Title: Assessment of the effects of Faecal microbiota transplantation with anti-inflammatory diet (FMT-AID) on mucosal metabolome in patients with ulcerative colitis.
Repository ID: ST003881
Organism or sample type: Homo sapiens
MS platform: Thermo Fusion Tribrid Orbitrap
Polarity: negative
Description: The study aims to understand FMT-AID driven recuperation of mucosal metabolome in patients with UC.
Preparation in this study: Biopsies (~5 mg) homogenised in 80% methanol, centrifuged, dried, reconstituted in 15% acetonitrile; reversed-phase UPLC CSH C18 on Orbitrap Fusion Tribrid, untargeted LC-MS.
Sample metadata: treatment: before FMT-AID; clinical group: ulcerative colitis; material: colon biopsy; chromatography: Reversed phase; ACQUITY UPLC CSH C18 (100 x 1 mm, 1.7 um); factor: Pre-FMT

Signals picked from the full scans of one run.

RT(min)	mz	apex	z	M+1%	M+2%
4.12	497.114	4.3e4	-	-	-
4.12	373.100	3.7e4	-	-	-
4.12	475.132	3.3e4	-	-	-
4.12	320.048	2.2e4	-	-	-
4.12	241.883	1.9e4	-	-	-
4.12	266.090	1.7e4	-	-	-
4.12	369.131	1.5e4	-	-	-
4.12	89.015	1.5e4	-	-	-
4.12	212.998	1.4e4	-	-	-
4.12	418.980	1.3e4	-	-	-
4.12	100.004	9.6e3	-	-	-
4.12	139.004	8.3e3	-	-	-
4.15	251.079	4.3e4	-	-	-
4.15	315.084	4.1e4	-	-	-
4.15	365.884	1.8e4	-	-	-
4.15	179.038	1.6e4	-	-	-
4.15	332.074	1.4e4	-	-	-
4.15	465.174	1.3e4	-	-	-
4.15	641.102	1.2e4	-	-	-
4.15	137.035	1.1e4	-	-	-
4.15	351.131	1.1e4	-	-	-
4.15	252.063	1.0e4	-	-	-
4.15	332.099	8.9e3	-	-	-
4.15	112.004	7.8e3	-	-	-
4.15	280.938	7.5e3	-	-	-
4.18	231.045	6.4e4	-	-	-
4.18	303.084	4.2e4	-	-	-
4.18	255.045	4.1e4	-	-	-
4.18	257.078	2.8e4	-	-	-
4.18	378.919	2.1e4	-	-	-
4.18	371.901	2.0e4	-	-	-
4.18	320.073	1.9e4	-	-	-
4.18	179.936	1.7e4	-	-	-
4.18	185.057	1.7e4	-	-	-
4.18	418.097	1.7e4	-	-	-
4.18	396.054	1.7e4	-	-	-
4.18	410.032	1.6e4	-	-	-
4.18	384.033	1.5e4	-	-	-
4.18	142.996	1.5e4	-	-	-
4.18	275.880	1.4e4	-	-	-
4.18	293.055	1.4e4	-	-	-
4.18	209.927	1.4e4	-	-	-
4.18	355.235	1.1e4	-	-	-
4.18	244.985	1.1e4	-	-	-
4.18	229.874	1.1e4	-	-	-
4.18	116.931	1.0e4	-	-	-
4.18	308.162	9.8e3	-	-	-
4.18	555.107	9.7e3	-	-	-
4.18	102.933	8.9e3	-	-	-
4.18	291.865	8.7e3	-	-	-
4.18	208.934	8.4e3	-	-	-
4.21	616.091	7.1e4	1	17	-
4.21	127.015	3.4e4	-	-	-
4.21	467.091	2.0e4	-	-	-
4.21	415.027	1.5e4	-	-	-
4.21	414.044	1.5e4	-	-	-
4.21	352.854	1.4e4	-	-	-
4.21	321.050	1.4e4	-	-	-
4.21	158.046	1.3e4	-	-	-
4.21	522.078	1.1e4	-	-	-
4.21	376.086	1.1e4	-	-	-
4.21	291.884	1.0e4	-	-	-
4.21	246.968	9.7e3	-	-	-
4.21	307.034	8.8e3	-	-	-
4.21	375.878	8.8e3	-	-	-
4.21	528.095	8.7e3	-	-	-
4.21	325.862	8.3e3	-	-	-
4.21	194.990	8.2e3	-	-	-
4.21	157.087	8.0e3	-	-	-
4.21	347.053	7.7e3	-	-	-
4.21	322.887	7.1e3	-	-	-
4.21	445.957	6.9e3	-	-	-
4.24	369.022	6.9e4	1	12	-
4.24	344.040	5.6e4	1	12	-
4.24	181.037	2.8e4	-	-	-
4.24	331.163	1.8e4	-	-	-
4.24	437.009	1.5e4	-	-	-
4.24	227.995	1.2e4	-	-	-
4.24	197.902	1.0e4	-	-	-
4.24	491.037	1.0e4	-	-	-
4.24	91.008	9.6e3	-	-	-
4.24	258.916	9.4e3	-	-	-
4.24	627.123	9.4e3	-	-	-
4.24	227.894	7.9e3	-	-	-
4.24	579.027	7.3e3	-	-	-
4.27	486.221	8.1e4	1	21	-
4.27	460.108	5.4e4	1	20	-
4.27	161.936	4.4e4	-	-	-
4.27	433.123	4.1e4	-	-	-
4.27	170.046	1.8e4	-	-	-
4.27	372.902	1.6e4	-	-	-
4.27	104.021	1.5e4	-	-	-
4.27	265.120	1.4e4	-	-	-
4.27	508.203	1.2e4	-	-	-
4.27	95.025	8.9e3	-	-	-
4.27	446.906	8.3e3	-	-	-
4.27	524.939	8.1e3	-	-	-
4.27	189.077	7.4e3	-	-	-
4.30	185.043	4.0e4	-	-	-
4.30	279.099	2.4e4	-	-	-
4.30	588.076	1.3e4	-	-	-
4.30	190.888	9.3e3	-	-	-
4.30	618.086	9.1e3	-	-	-
4.30	237.930	8.1e3	-	-	-
4.33	277.087	6.7e4	-	-	-
4.33	337.044	4.9e4	-	-	-
4.33	197.058	3.7e4	-	-	-
4.33	90.994	3.4e4	-	-	-
4.33	164.957	3.1e4	-	-	-
4.33	223.072	2.2e4	-	-	-
4.33	261.055	1.8e4	-	-	-
4.33	299.054	1.6e4	-	-	-
4.33	187.061	1.5e4	-	-	-
4.33	162.934	1.2e4	-	-	-
4.33	354.106	9.8e3	-	-	-
4.33	479.190	8.8e3	-	-	-
4.33	161.026	7.3e3	-	-	-
4.36	351.056	1.2e5	-	-	-
4.36	245.114	5.0e4	-	-	-
4.36	404.982	2.4e4	-	-	-
4.36	318.149	2.4e4	-	-	-
4.36	213.124	1.6e4	-	-	-
4.36	395.157	1.6e4	-	-	-
4.36	313.998	1.2e4	-	-	-
4.36	318.010	1.2e4	-	-	-
4.36	419.043	1.1e4	-	-	-
4.36	284.066	1.1e4	-	-	-
4.36	115.021	1.1e4	-	-	-
4.36	85.029	9.3e3	-	-	-
4.36	155.035	9.1e3	-	-	-
4.36	246.044	8.8e3	-	-	-
4.36	306.029	8.5e3	-	-	-
4.36	316.152	8.3e3	-	-	-
4.36	200.056	7.7e3	-	-	-
4.39	474.073	8.8e4	1	24	-
4.39	355.000	7.4e4	1	12	-
4.39	362.017	6.2e4	-	-	-
4.39	300.047	4.8e4	-	-	-
4.39	428.068	4.6e4	-	-	-
4.39	426.069	4.3e4	2	33	-
4.39	312.003	3.3e4	-	-	-
4.39	90.995	3.3e4	-	-	-
4.39	633.087	3.2e4	-	-	-
4.39	238.913	2.9e4	-	-	-
4.39	138.987	2.7e4	-	-	-
4.39	310.002	2.6e4	-	-	-
4.39	562.120	2.5e4	-	-	-
4.39	430.005	2.4e4	-	-	-
4.39	360.072	2.3e4	-	-	-
4.39	422.987	2.2e4	-	-	-
4.39	358.977	2.0e4	-	-	-
4.39	249.049	1.8e4	-	-	-
4.39	431.076	1.8e4	-	-	-
4.39	376.982	1.7e4	-	-	-
4.39	368.034	1.7e4	-	-	-
4.39	542.061	1.6e4	-	-	-
4.39	351.005	1.6e4	-	-	-
4.39	265.004	1.5e4	-	-	-
4.39	263.997	1.5e4	-	-	-
4.39	226.996	1.3e4	-	-	-
4.39	497.569	1.2e4	-	-	-
4.39	428.097	1.1e4	-	-	-
4.39	184.993	1.1e4	-	-	-
4.39	472.970	1.1e4	-	-	-
4.39	116.931	1.0e4	-	-	-
4.39	352.984	9.9e3	-	-	-
4.39	379.990	9.4e3	-	-	-
4.39	497.992	9.2e3	-	-	-
4.39	145.062	8.6e3	-	-	-
4.39	237.917	8.5e3	-	-	-
4.42	435.126	5.6e4	-	-	-
4.42	376.119	2.0e4	-	-	-
4.42	173.046	1.6e4	-	-	-
4.42	173.009	1.2e4	-	-	-
4.42	446.082	1.2e4	-	-	-
4.42	160.893	9.8e3	-	-	-
4.42	147.045	9.5e3	-	-	-
4.45	639.119	9.0e4	-	-	-
4.45	609.108	5.6e4	1	22	-
4.45	300.182	4.9e4	-	-	-
4.45	437.583	4.7e4	-	-	-
4.45	445.580	4.7e4	-	-	-
4.45	655.114	4.2e4	-	-	-
4.45	90.994	4.2e4	-	-	-
4.45	118.927	3.9e4	-	-	-
4.45	192.034	3.9e4	-	-	-
4.45	253.083	3.0e4	-	-	-
4.45	296.100	2.8e4	-	-	-
4.45	65.236	2.6e4	-	-	-
4.45	561.169	1.1e4	-	-	-
4.45	458.078	9.1e3	-	-	-
4.45	114.056	8.3e3	-	-	-
4.48	190.018	1.0e5	-	-	-
4.48	91.013	5.0e4	-	-	-
4.48	497.102	4.7e4	1	22	-
4.48	164.947	4.6e4	-	-	-
4.48	235.073	4.4e4	-	-	-
4.48	112.040	2.5e4	-	-	-
4.48	217.119	2.2e4	-	-	-
4.48	244.130	1.3e4	-	-	-
